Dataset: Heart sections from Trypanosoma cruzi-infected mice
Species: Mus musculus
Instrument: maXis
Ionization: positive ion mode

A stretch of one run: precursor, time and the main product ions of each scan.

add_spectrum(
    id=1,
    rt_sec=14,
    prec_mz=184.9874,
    mz_values=[160.973,154.965,150.980,150.961,148.963,142.966,136.954,135.993,134.984,133.975,132.971,131.976,126.971,125.962,118.969,118.944,117.980,116.973,114.965,113.964,109.961,108.960,102.958,93.958,91.942,90.950,75.949,74.955],
    intensity_values=[6,10,7,6,40,5,18,5,6,7,17,24,6,8,15,7,36,100,14,13,6,21,11,9,5,20,5,6]
)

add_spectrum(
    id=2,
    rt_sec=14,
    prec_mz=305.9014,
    mz_values=[254.891,253.889,249.886,240.031,233.912,231.897,230.907,226.895,225.898,224.895,216.909,215.903,214.894,213.885,202.875,198.901,197.897,196.898,189.876,184.976,180.889,179.886,177.866,154.977,133.085,124.982,113.062,90.949],
    intensity_values=[19,19,8,7,16,32,7,100,22,15,12,83,10,26,7,48,22,11,15,6,28,8,17,7,6,9,6,16]
)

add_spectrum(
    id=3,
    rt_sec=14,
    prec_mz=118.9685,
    mz_values=[116.977,108.958,104.997,103.958,102.957,100.113,94.013,91.051,90.950,89.950,76.934],
    intensity_values=[30,94,14,15,16,46,22,19,100,15,14]
)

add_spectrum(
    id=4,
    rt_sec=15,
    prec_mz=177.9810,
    mz_values=[167.019,166.980,153.958,150.033,149.032,146.964,140.960,135.948,134.999,132.964,131.021,126.970,125.957,124.015,123.016,121.033,119.048,118.945,108.959,105.005,102.971,102.950,95.015,91.056,90.949,89.941,86.957,84.958],
    intensity_values=[18,21,23,23,60,39,30,34,15,28,42,31,17,20,29,15,16,25,100,56,24,24,18,60,99,35,20,37]
)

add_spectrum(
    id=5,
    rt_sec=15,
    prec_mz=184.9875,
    mz_values=[158.001,156.988,155.975,150.957,148.963,141.984,140.994,136.952,132.976,131.976,131.001,126.968,120.982,118.969,118.945,117.981,116.974,115.965,114.967,113.965,108.960,103.965,101.080,93.958,91.951,90.950,84.961,84.045],
    intensity_values=[10,10,11,14,38,9,15,27,24,37,10,12,10,11,11,37,100,13,10,37,24,9,12,12,12,55,37,16]
)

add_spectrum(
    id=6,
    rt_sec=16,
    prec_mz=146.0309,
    mz_values=[141.956,139.989,138.996,138.047,137.040,135.032,128.947,127.949,123.015,122.018,119.031,118.068,118.036,117.962,112.030,106.984,105.003,103.974,102.972,102.090,101.024,100.025,87.992,86.994,86.957,84.962,84.083,77.011],
    intensity_values=[7,6,7,7,43,6,6,9,100,7,22,6,13,7,6,8,43,6,7,7,9,7,9,27,10,25,33,7]
)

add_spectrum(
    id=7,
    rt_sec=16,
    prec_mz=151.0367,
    mz_values=[151.036,146.031,140.908,133.003,128.025,124.016,123.014,120.037,119.038,118.035,114.139,107.009,106.006,105.004,104.060,101.025,100.025,87.996,86.993,82.017],
    intensity_values=[7,14,9,7,6,21,100,15,12,31,2,11,16,87,7,6,12,7,34,14]
)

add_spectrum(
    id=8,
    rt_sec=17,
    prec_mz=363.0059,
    mz_values=[361.349,316.938,294.929,280.157,270.931,266.954,266.909,238.955,234.978,227.003,222.968,220.943,204.965,198.948,186.948,180.987,159.000,93.001,90.998,80.973],
    intensity_values=[3,4,2,2,2,10,2,9,3,15,3,2,8,5,4,2,29,2,100,2]
)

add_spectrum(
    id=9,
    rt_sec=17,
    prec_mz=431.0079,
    mz_values=[346.950,322.958,316.942,308.896,306.910,284.970,266.950,264.938,254.958,250.978,246.925,244.925,238.951,229.003,227.001,221.174,220.986,216.965,204.968,186.954,159.000,125.030,100.950,98.939,90.998,80.969],
    intensity_values=[2,4,3,3,2,3,5,2,4,3,10,3,7,2,25,2,2,5,20,11,17,2,2,2,100,8]
)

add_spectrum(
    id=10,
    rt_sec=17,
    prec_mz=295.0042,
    mz_values=[266.952,244.974,241.300,238.943,227.004,216.966,204.969,198.959,186.955,183.228,177.052,164.964,159.003,140.172,109.011,104.126,98.941,98.118,92.000,90.997,84.102,83.105,81.088],
    intensity_values=[4,4,3,6,31,4,4,5,6,7,5,4,12,27,4,3,5,5,5,100,4,3,9]
)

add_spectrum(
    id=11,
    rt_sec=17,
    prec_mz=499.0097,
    mz_values=[368.920,322.955,316.933,314.919,312.930,266.953,260.905,254.953,250.971,246.924,244.924,238.954,227.003,222.973,221.037,220.946,216.968,204.967,186.955,170.024,159.000,135.031,106.977,98.940,96.944,90.999,82.965,80.967],
    intensity_values=[8,6,9,8,12,7,7,23,10,24,28,9,29,8,8,15,11,87,50,7,53,7,6,10,20,100,14,15]
)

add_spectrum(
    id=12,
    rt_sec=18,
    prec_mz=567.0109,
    mz_values=[368.923,346.933,316.937,314.925,312.924,302.900,288.923,284.969,270.936,266.951,260.899,254.956,246.921,244.925,227.002,220.947,216.971,206.940,204.968,186.953,158.999,135.033,112.923,98.943,96.945,90.998,82.965,80.967],
    intensity_values=[7,6,7,10,6,12,10,5,5,8,9,11,15,36,32,11,13,11,53,43,8,11,8,13,22,100,24,90]
)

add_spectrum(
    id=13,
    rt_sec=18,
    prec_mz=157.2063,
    mz_values=[157.206,141.178,140.176,95.106,91.001,84.101,83.104,81.089],
    intensity_values=[96,11,100,3,4,23,14,5]
)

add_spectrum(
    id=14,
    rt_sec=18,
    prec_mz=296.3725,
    mz_values=[260.896,256.301,240.164,227.006,211.022,184.229,183.228,180.945,166.193,141.179,140.177,140.128,126.154,126.112,112.916,101.135,98.117,90.996,83.107,80.967],
    intensity_values=[4,4,4,4,5,4,10,27,7,10,100,4,11,3,7,3,3,5,22,8]
)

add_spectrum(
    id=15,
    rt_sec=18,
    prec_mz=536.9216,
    mz_values=[386.936,368.927,362.921,346.946,316.894,304.888,302.900,290.931,288.929,266.951,260.905,256.920,250.967,246.922,244.926,220.946,216.971,204.970,202.932,186.953,180.944,164.968,112.920,98.942,96.946,90.998,82.965,80.968],
    intensity_values=[6,20,5,7,6,6,11,5,5,11,7,8,6,19,36,9,6,100,5,21,8,14,9,22,28,10,27,69]
)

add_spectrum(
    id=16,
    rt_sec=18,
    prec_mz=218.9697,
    mz_values=[208.232,199.104,191.009,162.994,161.101,159.072,155.040,154.976,138.155,128.951,82.965],
    intensity_values=[4,11,4,11,10,12,7,6,12,10,100]
)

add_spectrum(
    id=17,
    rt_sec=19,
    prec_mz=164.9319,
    mz_values=[164.932,138.993,124.936,121.087,102.094,96.923,94.068,89.081,84.960,84.048,80.052,76.079],
    intensity_values=[100,5,3,7,7,10,9,13,9,10,6,8]
)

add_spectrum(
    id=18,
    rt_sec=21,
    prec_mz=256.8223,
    mz_values=[255.203,238.135,222.895,205.927,198.871,196.876,193.089,184.074,174.991,164.933,153.063,140.905,132.961,125.001,124.962,123.121,109.064,98.975,96.084,93.069,86.098,84.082,82.947,80.950],
    intensity_values=[3,2,6,3,3,3,3,9,4,30,2,3,3,5,3,5,4,3,3,3,3,5,18,100]
)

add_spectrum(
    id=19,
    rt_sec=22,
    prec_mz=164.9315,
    mz_values=[164.932,129.970,126.127,124.078,123.065,122.876,122.090,122.059,120.083,114.001,108.118,107.048,104.062,95.090,83.085,80.997,79.060],
    intensity_values=[100,8,8,10,8,5,8,11,8,10,3,12,5,8,7,9,7]
)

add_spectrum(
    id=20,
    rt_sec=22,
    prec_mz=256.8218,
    mz_values=[255.211,222.888,205.926,198.865,184.072,182.121,164.932,162.058,156.107,154.130,125.004,124.112,123.115,118.077,107.953,101.018,84.085,82.946,81.071,80.950,76.927],
    intensity_values=[14,6,8,10,6,11,38,6,11,10,17,10,13,7,9,10,12,21,5,100,7]
)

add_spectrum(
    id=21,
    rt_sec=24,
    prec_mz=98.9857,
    mz_values=[98.986,83.089,81.035,80.976],
    intensity_values=[100,4,1,5]
)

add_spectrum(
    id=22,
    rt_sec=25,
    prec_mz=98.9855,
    mz_values=[98.986,96.997,87.008,82.063,81.037,80.975],
    intensity_values=[100,1,1,1,1,3]
)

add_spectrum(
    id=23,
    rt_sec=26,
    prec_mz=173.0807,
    mz_values=[173.082,168.954,167.954,164.975,155.072,151.943,150.014,149.939,148.958,146.968,137.949,131.932,128.925,126.926,123.951,122.021,118.921,113.964,108.922,108.911,103.958,102.947,100.942,99.006,91.905,90.948,90.905],
    intensity_values=[12,9,15,11,8,8,8,29,11,23,8,19,10,30,20,9,8,6,14,13,8,6,11,9,10,4,100]
)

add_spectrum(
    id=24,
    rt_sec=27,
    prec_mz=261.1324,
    mz_values=[261.132,259.158,254.953,229.070,224.895,205.924,199.051,190.963,182.206,176.980,164.932,142.948,84.045,80.948],
    intensity_values=[100,2,4,3,3,3,3,4,4,3,34,2,2,3]
)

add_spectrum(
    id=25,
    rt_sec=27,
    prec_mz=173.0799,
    mz_values=[173.083,169.949,167.952,154.944,151.981,151.021,149.945,146.962,145.000,144.969,144.935,140.012,131.981,131.931,128.952,126.924,118.942,110.913,108.916,105.048,97.008,95.049,94.973,92.901,90.904,87.047,85.067,74.937],
    intensity_values=[27,10,31,21,14,12,31,21,12,9,15,17,8,12,11,17,12,9,50,11,11,16,13,11,100,10,10,16]
)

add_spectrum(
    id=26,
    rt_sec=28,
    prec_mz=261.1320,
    mz_values=[261.134,255.983,244.897,241.875,240.880,226.884,226.100,205.916,190.933,167.028,166.945,164.930,149.987,142.949,136.080,123.059,118.924,110.024],
    intensity_values=[100,2,7,4,3,4,3,3,7,5,5,53,5,16,4,6,4,8]
)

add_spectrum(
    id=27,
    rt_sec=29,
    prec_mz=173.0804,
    mz_values=[173.080,167.979,167.954,159.972,149.984,149.942,148.972,146.962,144.938,136.951,136.931,131.998,131.932,130.940,126.973,126.925,122.019,109.915,108.960,108.915,101.114,99.009,97.009,92.903,91.906,90.904,89.945,89.908],
    intensity_values=[36,10,11,10,17,80,8,22,44,9,19,8,45,8,10,45,10,8,19,100,20,23,12,28,17,83,12,7]
)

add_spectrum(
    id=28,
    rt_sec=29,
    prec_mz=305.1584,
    mz_values=[305.157,303.183,303.151,303.040,289.714,288.846,283.953,267.889,266.901,264.895,263.955,256.948,246.929,239.053,236.875,228.914,226.908,223.911,221.033,216.916,188.928,180.904,176.968,159.110,148.949,143.086,133.012,82.947],
    intensity_values=[100,6,5,5,4,4,6,4,3,5,5,5,3,5,4,5,5,3,4,4,5,2,3,5,7,7,6,10]
)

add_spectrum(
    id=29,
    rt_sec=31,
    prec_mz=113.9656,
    mz_values=[110.954,109.011,108.962,100.942,96.013,90.949,89.952],
    intensity_values=[20,4,40,10,15,100,10]
)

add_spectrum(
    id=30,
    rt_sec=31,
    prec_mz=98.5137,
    mz_values=[96.011,90.949,87.080,83.088,80.973],
    intensity_values=[100,63,49,26,38]
)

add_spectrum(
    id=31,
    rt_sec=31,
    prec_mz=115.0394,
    mz_values=[108.960,107.956,100.940,95.026,90.950,88.969,75.002,74.943],
    intensity_values=[55,8,15,13,100,9,9,14]
)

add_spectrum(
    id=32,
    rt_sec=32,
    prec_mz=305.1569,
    mz_values=[303.204,299.847,277.181,247.798,234.922,233.941,216.923,215.896,212.971,206.064,204.919,198.954,186.993,186.916,179.929,150.971,147.004,138.993,132.949,130.931,123.053,114.070,113.060,112.018,82.947,81.069],
    intensity_values=[33,31,30,47,36,60,44,26,39,39,49,56,24,56,24,34,54,39,49,63,57,47,100,63,41,44]
)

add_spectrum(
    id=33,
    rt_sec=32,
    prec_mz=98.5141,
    mz_values=[96.012,90.946,87.006,80.977],
    intensity_values=[94,34,29,100]
)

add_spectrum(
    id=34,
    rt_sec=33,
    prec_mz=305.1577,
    mz_values=[305.158,303.130,283.894,259.972,259.023,254.952,253.884,249.737,226.898,221.882,208.976,196.983,194.957,186.962,186.933,182.960,180.894,174.989,164.981,164.879,156.998,150.978,134.999,127.019,123.058,96.048,84.046,80.952],
    intensity_values=[100,8,10,13,9,9,9,8,11,7,8,8,10,9,7,7,8,22,8,7,10,10,7,10,14,12,9,10]
)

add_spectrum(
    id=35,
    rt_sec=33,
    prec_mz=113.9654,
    mz_values=[113.963,110.967,108.958,96.012,94.042,93.013,91.935,90.949,89.952,86.061],
    intensity_values=[4,9,47,7,5,7,6,100,12,8]
)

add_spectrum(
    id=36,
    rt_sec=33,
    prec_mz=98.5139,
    mz_values=[96.013,93.015,90.950,87.006,86.005,84.003],
    intensity_values=[97,28,52,100,38,24]
)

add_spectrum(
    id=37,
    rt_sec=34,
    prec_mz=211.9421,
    mz_values=[211.945,206.935,205.932,193.933,188.927,187.926,171.915,154.986,151.135,149.945,147.963,144.936,144.092,141.956,138.992,137.017,136.924,129.940,128.957,121.104,117.955,108.962,105.049,103.940,90.903,89.062,84.960,74.977],
    intensity_values=[42,58,17,21,100,21,8,7,9,14,7,9,9,8,11,11,7,8,8,8,8,8,6,8,24,17,8,6]
)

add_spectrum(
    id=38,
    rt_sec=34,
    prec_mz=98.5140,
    mz_values=[96.012,95.010,90.949,87.006,84.006,80.976],
    intensity_values=[27,23,100,14,32,11]
)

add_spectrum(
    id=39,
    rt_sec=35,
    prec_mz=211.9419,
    mz_values=[211.942,206.937,205.940,188.927,170.917,168.972,157.002,156.975,149.942,146.996,144.964,144.934,142.970,138.994,131.975,131.931,124.027,117.986,113.963,108.916,105.034,102.972,98.985,97.068,91.897,90.905,89.943,85.111],
    intensity_values=[58,100,16,63,22,12,12,21,20,11,11,13,11,15,15,12,15,11,13,22,19,20,11,14,13,11,12,16]
)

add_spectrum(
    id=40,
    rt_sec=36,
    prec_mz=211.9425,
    mz_values=[211.941,208.937,206.935,205.937,188.928,188.776,180.912,171.915,171.858,170.922,155.973,150.975,147.946,146.973,145.987,136.044,134.996,133.015,128.990,128.950,125.963,120.081,107.950,98.987,90.903,89.908,88.908,79.054],
    intensity_values=[40,23,43,18,100,17,10,13,10,12,10,11,13,13,11,11,15,20,13,16,9,14,13,15,74,19,9,11]
)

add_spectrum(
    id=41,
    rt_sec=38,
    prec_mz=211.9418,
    mz_values=[211.940,206.936,188.974,188.926,184.940,174.988,170.912,169.914,160.995,155.036,150.984,147.951,147.005,144.934,135.049,131.930,128.053,126.925,125.963,120.983,113.970,108.910,107.088,105.938,102.970,95.051,90.949,84.962],
    intensity_values=[15,95,12,100,16,15,18,12,15,15,14,12,11,12,15,11,13,36,24,11,13,21,30,12,21,15,12,17]
)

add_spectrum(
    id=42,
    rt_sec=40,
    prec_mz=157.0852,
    mz_values=[153.949,139.079,131.977,128.999,128.955,126.974,125.968,125.003,118.053,117.949,115.959,114.069,113.966,108.962,107.046,106.964,106.007,105.052,100.044,98.058,97.010,96.016,92.948,90.949,88.954,79.021,79.001,74.932],
    intensity_values=[6,14,28,15,10,19,22,43,14,12,8,35,9,28,11,20,4,14,12,11,56,15,14,100,42,12,14,27]
)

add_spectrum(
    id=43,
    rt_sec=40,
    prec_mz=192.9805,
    mz_values=[192.980,188.926,179.919,178.968,176.889,175.110,170.917,168.943,164.989,164.073,164.031,158.943,157.002,154.967,152.829,151.944,137.015,136.955,134.977,133.967,126.972,120.084,116.966,108.957,107.052,91.058,90.949,90.904],
    intensity_values=[21,100,11,9,13,11,11,9,46,14,10,10,9,19,12,12,10,15,30,19,21,9,24,37,18,13,35,10]
)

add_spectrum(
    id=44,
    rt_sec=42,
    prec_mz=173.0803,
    mz_values=[173.082,167.953,149.942,148.980,147.000,146.964,144.939,140.957,136.933,133.010,131.932,126.927,125.965,122.023,117.938,116.069,108.981,108.959,108.914,107.039,103.960,100.976,99.005,92.901,90.906,89.942,84.961,84.047],
    intensity_values=[27,17,35,19,9,14,8,8,8,10,28,16,15,13,8,7,7,8,41,10,9,7,7,7,100,11,17,8]
)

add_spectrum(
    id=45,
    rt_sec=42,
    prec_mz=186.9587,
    mz_values=[181.978,178.988,163.944,154.963,153.957,152.970,150.959,149.988,146.963,139.047,136.955,133.979,131.975,127.009,126.970,125.963,122.937,121.035,120.962,118.968,117.980,113.964,110.964,108.959,97.972,95.954,90.948,89.942],
    intensity_values=[17,14,25,34,22,15,48,27,21,15,32,15,100,17,15,61,18,13,14,23,13,39,16,33,25,21,52,15]
)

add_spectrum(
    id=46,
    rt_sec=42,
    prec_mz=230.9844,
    mz_values=[208.977,206.938,180.981,179.974,170.919,164.974,162.972,162.860,154.966,153.969,153.952,152.986,146.961,144.957,136.991,136.953,135.946,134.978,131.976,128.956,125.963,120.961,118.980,118.969,108.959,90.949,88.971,80.051],
    intensity_values=[22,40,69,50,21,20,27,20,72,21,23,23,40,32,19,49,38,28,34,20,23,29,24,30,81,100,33,23]
)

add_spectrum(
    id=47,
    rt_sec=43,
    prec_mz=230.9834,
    mz_values=[216.873,207.969,206.938,190.990,188.932,180.984,179.972,175.026,162.975,154.961,151.973,146.964,144.004,142.980,136.955,135.945,134.973,131.974,128.951,126.969,118.944,116.966,108.961,106.979,106.963,100.970,92.900,90.950],
    intensity_values=[19,19,36,19,30,30,61,19,54,36,37,40,21,19,54,43,25,36,24,24,31,53,65,29,25,22,19,100]
)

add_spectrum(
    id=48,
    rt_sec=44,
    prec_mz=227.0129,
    mz_values=[205.937,202.963,190.964,186.928,181.952,173.982,154.965,149.099,148.963,144.935,142.988,135.948,131.978,128.952,126.972,118.921,117.983,117.935,116.974,114.069,113.965,108.958,107.964,105.068,100.947,97.009,90.947,82.075],
    intensity_values=[20,18,20,21,42,19,26,25,18,21,28,24,64,19,31,23,27,23,100,31,61,54,22,22,32,20,46,26]
)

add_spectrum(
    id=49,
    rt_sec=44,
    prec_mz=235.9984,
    mz_values=[229.955,212.967,211.940,208.941,207.022,206.932,204.949,203.940,193.933,188.926,186.928,172.922,164.988,163.974,144.982,134.999,134.972,128.941,126.970,125.962,116.964,113.966,109.961,107.074,105.073,90.948,88.970,75.957],
    intensity_values=[16,10,13,11,10,27,9,35,10,100,15,13,48,13,10,11,28,12,15,11,15,11,9,10,10,40,15,12]
)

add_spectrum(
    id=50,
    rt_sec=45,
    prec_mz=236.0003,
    mz_values=[229.946,220.937,211.941,206.937,188.926,186.942,171.927,170.917,166.970,164.984,163.984,161.989,158.959,151.977,150.969,136.974,134.977,132.960,123.054,119.005,117.957,115.042,108.960,106.981,95.050,91.055,90.949,88.970],
    intensity_values=[18,16,14,42,100,20,14,35,15,56,16,16,15,37,18,21,35,32,16,16,18,15,21,14,19,14,39,25]
)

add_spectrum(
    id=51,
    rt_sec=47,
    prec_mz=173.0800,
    mz_values=[168.981,168.030,167.949,167.031,155.065,150.009,149.986,149.940,147.075,146.961,144.938,142.964,139.016,131.977,131.931,129.059,128.955,126.927,125.960,122.020,114.094,110.910,108.958,104.958,102.972,90.949,90.905,84.960],
    intensity_values=[9,10,8,8,9,11,9,21,10,12,11,9,8,10,14,9,11,15,24,9,21,10,8,20,12,37,100,21]
)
